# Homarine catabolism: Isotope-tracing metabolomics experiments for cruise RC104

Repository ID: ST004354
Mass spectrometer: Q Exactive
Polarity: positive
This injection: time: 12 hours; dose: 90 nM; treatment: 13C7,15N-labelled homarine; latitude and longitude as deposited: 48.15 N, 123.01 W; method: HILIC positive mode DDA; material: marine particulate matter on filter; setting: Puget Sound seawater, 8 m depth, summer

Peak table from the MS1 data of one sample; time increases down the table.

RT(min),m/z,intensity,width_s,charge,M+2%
21.81,165.064,4.4e4,10,-,-
21.90,119.040,5.1e4,93,-,-
21.97,165.064,4.7e4,29,-,-
22.02,195.974,5.9e4,188,-,-
22.11,95.050,1.4e5,14,-,-
22.11,194.085,5.0e4,183,-,-
22.11,128.954,4.8e4,16,-,-
22.22,114.559,6.7e4,102,-,-
22.25,95.050,1.6e5,15,-,-
22.45,165.064,4.2e4,11,-,-
22.66,237.987,7.4e4,530,-,-
22.66,165.064,5.1e4,8,-,-
22.77,165.064,4.2e4,9,-,-
22.92,143.039,1.6e5,255,1,-
22.96,165.064,4.5e4,11,-,-
23.01,119.040,7.8e4,65,-,-
23.05,95.050,2.5e5,42,-,-
23.12,180.044,3.2e5,143,-,-
23.12,92.037,6.6e4,28,-,-
23.12,166.071,5.9e4,51,-,-
23.15,124.044,5.3e5,569,-,-
23.15,197.008,3.9e5,546,1,-
23.15,313.000,2.8e5,520,1,29
23.15,126.041,8.8e4,104,-,-
23.15,165.064,5.3e4,12,-,-
23.16,247.983,4.0e4,88,-,-
23.19,143.048,5.0e5,411,1,-
23.19,239.021,1.4e5,523,-,-
23.19,231.983,1.2e5,532,-,-
23.19,226.021,4.3e4,90,-,-
23.21,269.010,1.1e5,97,-,-
23.21,119.040,8.1e4,11,-,-
23.21,240.998,6.2e4,113,-,-
23.21,241.019,6.0e4,91,1,-
23.21,240.022,5.6e4,88,-,-
23.23,123.040,1.3e7,570,1,15
23.23,166.046,1.1e6,205,-,-
23.23,181.031,8.1e5,544,-,-
23.23,182.031,1.9e5,502,1,16
23.23,168.044,1.5e5,188,-,-
23.23,284.988,6.6e4,98,-,-
23.26,125.020,7.5e4,82,-,-
23.26,171.959,5.9e4,143,-,-
23.28,183.028,2.1e5,543,1,-
23.28,182.024,2.1e5,571,-,-
23.28,142.054,1.4e5,319,-,-
23.28,227.018,4.7e4,106,-,-
23.31,60.045,3.5e5,60,-,-
23.31,155.982,3.4e5,99,-,-
23.31,124.038,8.7e4,566,-,-
23.31,328.978,5.5e4,99,-,-
23.33,199.006,5.3e4,545,-,-
23.35,141.051,3.3e6,569,1,-
23.35,167.047,1.6e5,107,-,-
23.35,75.100,1.2e5,334,-,-
23.35,119.040,8.5e4,11,-,-
23.40,199.041,1.7e5,213,-,-
23.40,140.997,1.2e5,94,1,-
23.40,167.049,5.9e4,86,-,-
23.40,165.064,5.2e4,13,-,-
23.42,225.020,1.6e5,535,-,-
23.44,118.035,2.9e5,33,-,-
23.49,119.040,7.9e4,5,-,-
23.49,201.039,5.0e4,100,-,-
23.49,156.983,4.3e4,28,-,-
23.51,95.050,5.1e5,30,-,-
23.54,200.042,4.6e4,88,-,-
23.61,184.057,5.9e4,104,-,-
23.67,119.040,8.2e4,11,-,-
23.67,140.004,7.0e4,86,-,-
23.67,165.064,4.6e4,24,-,-
23.71,173.992,7.9e4,87,1,-
23.71,157.979,5.3e4,69,-,-
23.76,157.028,1.1e5,123,-,-
23.78,156.983,4.9e4,28,-,-
23.78,101.985,4.6e4,114,-,-
23.80,159.030,4.0e4,23,-,-
23.82,157.979,5.3e4,24,-,-
23.82,159.016,5.3e4,64,-,-
23.82,98.995,4.3e4,120,-,-
23.85,84.012,1.3e5,93,-,-
23.85,83.015,1.1e5,98,-,-
23.85,130.933,5.7e4,69,-,-
23.85,83.038,5.3e4,14,-,-
23.85,190.956,4.6e4,78,-,-
23.87,95.050,7.5e5,18,-,-
23.87,118.035,4.0e5,22,-,-
23.87,99.531,9.4e4,66,-,-
23.89,143.030,1.9e5,87,-,-
23.91,158.015,1.9e5,69,-,-
23.91,182.077,1.5e5,204,-,-
23.91,119.040,8.8e4,35,-,-
23.91,160.012,6.2e4,71,-,-
23.91,159.008,4.8e4,93,-,-
23.95,97.992,2.1e6,571,-,-
23.95,116.002,3.0e5,86,-,-
23.98,120.024,6.9e4,80,-,-
23.98,119.036,5.6e4,65,-,-
23.98,156.983,4.0e4,27,-,-
24.00,99.041,6.2e4,75,-,-
24.04,102.022,3.3e5,74,-,-
24.04,101.026,2.7e5,79,-,-
24.04,132.966,9.9e4,51,-,-
24.06,151.035,5.4e4,108,-,-
24.06,176.025,4.7e4,64,-,-
24.08,118.035,4.7e5,29,-,-
24.08,159.061,6.0e4,65,-,-
24.10,100.025,2.2e6,80,1,-
24.10,82.014,7.6e5,96,1,-
24.13,95.050,9.4e5,15,-,-
24.14,120.033,6.6e4,65,-,-
24.14,223.987,4.4e4,31,-,-
24.23,154.948,4.6e4,38,-,-
24.26,195.974,7.0e4,26,-,-
24.32,220.919,6.8e4,26,-,-
24.32,222.952,4.1e4,33,-,-
24.34,219.989,4.6e4,26,-,-
24.38,137.984,3.8e5,34,-,-
24.38,83.038,7.8e4,15,-,-
24.40,96.958,3.5e5,30,-,-
24.40,260.912,6.1e4,25,-,-
24.42,122.006,1.7e6,30,1,14
24.42,284.927,1.1e5,29,1,33
24.45,95.050,1.1e6,15,-,-
24.45,244.934,9.5e4,23,-,-
24.45,482.842,4.7e4,26,-,-
24.45,210.058,4.1e4,53,-,-
24.47,123.007,2.0e5,32,-,-
24.47,98.991,6.5e4,27,-,-
24.47,180.940,5.6e4,27,-,-
24.47,326.883,5.6e4,23,-,-
24.47,105.045,4.6e4,24,-,-
24.47,392.855,4.1e4,19,-,-
24.49,74.061,8.1e5,32,-,-
24.50,165.012,1.2e5,22,-,-
24.50,83.039,4.9e4,6,-,-
24.50,138.983,4.5e4,16,-,-
24.52,350.898,6.6e4,34,-,-
24.52,144.138,5.2e4,14,-,-
24.53,180.964,6.0e4,27,-,-
24.55,189.957,8.3e4,30,-,-
24.55,288.924,4.1e4,31,-,-
24.57,102.092,5.7e4,67,-,-
24.57,117.066,4.1e4,40,-,-
24.59,128.981,1.0e5,8,-,-
24.59,128.926,7.9e4,8,-,-
24.59,188.948,5.8e4,27,-,-
24.59,294.912,4.4e4,11,-,-
24.59,128.850,4.0e4,10,-,-
24.62,62.979,6.1e4,12,-,-
24.62,416.870,5.8e4,29,-,-
24.62,564.829,5.0e4,8,-,-
24.62,528.849,4.4e4,13,-,-
24.62,444.854,4.3e4,6,-,-
24.63,139.123,6.5e4,204,-,-
24.63,604.848,5.1e4,19,-,-
24.63,86.080,5.1e4,13,-,-
24.65,129.031,5.4e4,17,-,-
24.65,134.118,5.4e4,110,-,-
24.65,75.064,4.3e4,17,-,-
24.66,128.979,6.5e4,11,-,-
24.68,128.926,1.4e5,15,-,-
24.68,508.834,6.7e4,16,-,-
24.68,334.898,4.6e4,8,-,-
24.69,129.333,2.2e5,11,-,-
24.69,426.849,4.7e4,7,-,-
24.70,128.963,3.8e5,15,-,-
24.70,91.042,5.2e4,27,-,-
24.70,541.814,4.9e4,9,-,-
24.72,62.979,7.0e4,11,-,-
24.72,105.045,5.5e4,6,-,-
24.72,157.028,5.3e4,5,-,-
24.72,250.892,4.4e4,14,-,-
24.72,629.839,4.0e4,7,-,-
24.74,391.284,9.3e4,6,-,-
24.74,140.082,7.6e4,18,-,-
24.74,413.867,6.0e4,20,-,-
24.74,374.883,5.3e4,22,-,-
24.74,294.912,4.3e4,10,-,-
24.74,875.774,4.2e4,9,-,-
24.75,128.937,5.5e4,14,-,-
24.75,626.830,4.6e4,10,-,-
24.78,550.838,7.2e4,13,-,-
24.78,854.794,6.1e4,8,-,-
24.78,742.743,5.0e4,21,-,-
24.79,81.521,6.5e4,13,-,-
24.82,756.835,6.1e4,14,-,-
24.82,438.865,4.9e4,16,-,-
24.82,454.842,4.6e4,10,-,-
24.84,484.895,5.4e4,28,-,-
24.84,253.932,4.8e4,16,-,-
24.84,219.047,4.7e4,6,-,-
24.84,99.056,4.5e4,21,-,-
24.85,528.848,5.8e4,10,-,-
24.86,129.057,6.6e4,8,-,-
24.86,374.883,5.0e4,4,-,-
24.86,554.815,4.9e4,9,-,-
24.86,480.848,4.5e4,14,-,-
24.86,94.066,4.2e4,86,-,-
24.89,591.358,1.5e5,5,-,-
24.89,349.881,4.9e4,9,-,-
24.89,697.321,4.4e4,5,-,-
24.90,250.051,4.0e4,8,-,-
24.92,129.090,7.3e4,21,-,-
24.92,266.929,4.9e4,26,-,-
24.93,95.050,1.1e6,14,-,-
24.93,129.333,2.7e5,4,-,-
24.93,128.976,5.4e4,15,-,-
24.93,129.091,4.3e4,5,-,-
